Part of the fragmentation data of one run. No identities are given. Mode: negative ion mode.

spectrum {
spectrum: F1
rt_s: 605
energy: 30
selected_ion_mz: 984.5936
278.2211|1.000
279.2253|0.700
398.1413|0.538
399.1403|0.646
904.3027|0.314
}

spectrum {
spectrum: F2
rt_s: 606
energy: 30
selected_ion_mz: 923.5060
334.6004|0.142
923.5035|1.000
}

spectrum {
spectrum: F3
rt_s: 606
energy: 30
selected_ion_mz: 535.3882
394.7876|1.000
}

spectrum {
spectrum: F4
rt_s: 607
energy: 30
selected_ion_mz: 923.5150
171.0064|0.377
695.4691|0.284
923.5106|1.000
}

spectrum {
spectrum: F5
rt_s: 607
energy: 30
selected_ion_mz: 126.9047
126.9053|1.000
}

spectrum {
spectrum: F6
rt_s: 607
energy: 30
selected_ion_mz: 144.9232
100.9336|1.000
}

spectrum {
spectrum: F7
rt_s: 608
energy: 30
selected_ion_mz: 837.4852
837.4830|1.000
}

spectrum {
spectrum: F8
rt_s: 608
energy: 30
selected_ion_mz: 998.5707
897.3560|1.000
}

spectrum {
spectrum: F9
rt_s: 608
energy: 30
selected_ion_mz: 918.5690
100.9333|0.271
130.9432|1.000
}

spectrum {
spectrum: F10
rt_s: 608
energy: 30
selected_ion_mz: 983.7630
119.0345|0.036
179.0566|0.070
235.0837|0.089
236.0843|0.070
259.0808|0.032
272.9996|0.044
277.2167|1.000
278.2216|0.698
279.2249|0.260
379.1245|0.381
380.1293|0.367
381.1313|0.208
397.1355|0.679
398.1402|0.427
399.1389|0.166
415.1470|0.089
416.1506|0.080
657.3494|0.237
658.3511|0.415
659.3571|0.373
676.3627|0.170
677.3680|0.182
937.5825|0.158
}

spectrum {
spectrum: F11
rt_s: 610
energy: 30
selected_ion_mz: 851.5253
833.5138|0.792
851.5245|1.000
}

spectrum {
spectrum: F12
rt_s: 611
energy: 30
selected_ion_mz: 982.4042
119.0342|0.020
125.0240|0.037
143.0334|0.021
161.0441|0.038
179.0557|0.036
217.0711|0.024
235.0825|0.063
259.0830|0.031
277.2177|1.000
278.2209|0.572
287.0775|0.056
305.0875|0.049
323.0986|0.028
379.1254|0.548
380.1285|0.213
397.1360|0.792
398.1385|0.342
415.1479|0.113
416.1507|0.046
566.3093|0.023
657.3505|0.271
658.3544|0.464
675.3616|0.176
676.3649|0.271
936.5805|0.173
}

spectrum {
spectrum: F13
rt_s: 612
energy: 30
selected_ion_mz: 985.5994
277.2196|0.542
278.2209|0.635
397.1331|1.000
}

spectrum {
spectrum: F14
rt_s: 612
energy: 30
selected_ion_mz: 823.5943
379.1332|0.190
787.6163|1.000
823.5840|0.433
}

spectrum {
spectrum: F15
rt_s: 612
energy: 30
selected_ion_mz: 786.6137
382.3286|1.000
}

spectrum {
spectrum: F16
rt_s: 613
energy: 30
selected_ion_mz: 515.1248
155.0327|0.290
173.0486|0.300
179.0349|0.694
191.0558|1.000
}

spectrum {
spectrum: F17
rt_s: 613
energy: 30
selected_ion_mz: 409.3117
335.2449|0.080
409.3123|1.000
}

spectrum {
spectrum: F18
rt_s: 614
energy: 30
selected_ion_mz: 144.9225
100.9343|1.000
}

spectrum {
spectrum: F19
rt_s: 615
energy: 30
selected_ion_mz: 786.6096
382.3313|1.000
675.3553|0.488
786.6144|0.776
}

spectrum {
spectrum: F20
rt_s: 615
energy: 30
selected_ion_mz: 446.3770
163.0774|0.269
446.3792|1.000
}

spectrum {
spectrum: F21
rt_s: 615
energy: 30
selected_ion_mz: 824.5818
399.8657|0.203
786.6072|1.000
824.5823|0.671
}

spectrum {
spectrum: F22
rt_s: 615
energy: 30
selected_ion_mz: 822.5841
382.3349|0.123
786.6165|1.000
822.5872|0.441
}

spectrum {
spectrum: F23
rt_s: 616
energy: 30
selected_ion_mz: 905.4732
833.5066|0.253
837.4857|1.000
}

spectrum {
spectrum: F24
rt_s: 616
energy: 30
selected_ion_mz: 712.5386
532.4811|1.000
}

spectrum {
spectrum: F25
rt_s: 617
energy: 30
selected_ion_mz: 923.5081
171.0058|0.612
923.5087|1.000
}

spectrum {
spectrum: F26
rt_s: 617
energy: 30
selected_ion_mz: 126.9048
126.9031|1.000
}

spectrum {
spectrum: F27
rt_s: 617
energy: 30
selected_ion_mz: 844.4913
100.9333|0.308
130.9446|1.000
619.6505|0.116
}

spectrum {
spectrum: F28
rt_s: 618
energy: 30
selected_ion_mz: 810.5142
810.5237|1.000
}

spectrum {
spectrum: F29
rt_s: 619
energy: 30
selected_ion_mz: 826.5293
112.9859|1.000
139.5606|0.224
354.2734|0.248
}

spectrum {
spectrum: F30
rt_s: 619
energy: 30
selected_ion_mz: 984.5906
277.2165|1.000
278.2216|0.689
279.2228|0.283
379.1262|0.525
397.1330|0.306
399.1383|0.264
658.3546|0.151
}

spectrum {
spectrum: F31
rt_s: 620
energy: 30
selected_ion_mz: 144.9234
100.9329|1.000
}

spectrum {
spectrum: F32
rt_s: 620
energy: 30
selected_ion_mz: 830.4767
116.9282|1.000
}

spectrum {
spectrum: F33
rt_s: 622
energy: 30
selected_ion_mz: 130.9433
100.9331|1.000
}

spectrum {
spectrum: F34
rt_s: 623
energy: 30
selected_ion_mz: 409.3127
184.2619|0.021
409.3114|1.000
}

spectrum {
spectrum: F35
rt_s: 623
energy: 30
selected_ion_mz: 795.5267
451.3936|1.000
}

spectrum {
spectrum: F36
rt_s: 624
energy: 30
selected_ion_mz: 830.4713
116.9282|1.000
}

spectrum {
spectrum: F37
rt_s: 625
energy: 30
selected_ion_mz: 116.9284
100.9234|1.000
}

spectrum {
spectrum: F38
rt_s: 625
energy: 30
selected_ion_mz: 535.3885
389.5189|0.718
489.3762|1.000
}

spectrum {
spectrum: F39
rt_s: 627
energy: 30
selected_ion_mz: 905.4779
833.5086|0.210
837.4859|1.000
}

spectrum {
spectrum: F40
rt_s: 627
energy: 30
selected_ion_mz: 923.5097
171.0064|0.343
923.5030|1.000
}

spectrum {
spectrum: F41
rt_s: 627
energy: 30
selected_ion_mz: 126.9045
126.9053|1.000
}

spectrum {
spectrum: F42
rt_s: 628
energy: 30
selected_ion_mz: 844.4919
100.9333|0.448
130.9441|1.000
578.1676|0.051
}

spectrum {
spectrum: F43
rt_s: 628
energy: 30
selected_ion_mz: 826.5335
112.9854|1.000
712.5396|0.214
}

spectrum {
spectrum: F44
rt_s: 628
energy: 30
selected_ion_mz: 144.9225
100.9340|1.000
105.1098|0.175
}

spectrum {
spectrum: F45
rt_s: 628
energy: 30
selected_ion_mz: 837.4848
225.0098|0.018
837.4844|1.000
}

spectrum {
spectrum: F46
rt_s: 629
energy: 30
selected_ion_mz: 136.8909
115.5433|1.000
}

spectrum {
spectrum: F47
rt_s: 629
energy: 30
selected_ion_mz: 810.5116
810.5272|0.720
810.5515|1.000
}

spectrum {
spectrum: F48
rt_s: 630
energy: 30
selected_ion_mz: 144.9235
100.9328|1.000
}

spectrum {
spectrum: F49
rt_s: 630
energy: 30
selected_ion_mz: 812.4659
116.9282|0.487
776.4461|1.000
812.4689|0.807
}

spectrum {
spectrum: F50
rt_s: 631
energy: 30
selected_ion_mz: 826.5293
112.9854|1.000
712.5303|0.852
}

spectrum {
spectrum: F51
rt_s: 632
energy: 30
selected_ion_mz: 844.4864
100.9335|0.460
130.9435|1.000
}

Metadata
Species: Ipomoea batatas
Acquired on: Shimadzu LCMS-9030
Material: leaves
Method: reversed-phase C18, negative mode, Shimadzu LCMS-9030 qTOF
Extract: 80% methanol
Strain: Atacama
Run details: chromatography: Reversed phase; Shim pack Velox C18 (100 x 2.1 mm, 2.7 um)
Project: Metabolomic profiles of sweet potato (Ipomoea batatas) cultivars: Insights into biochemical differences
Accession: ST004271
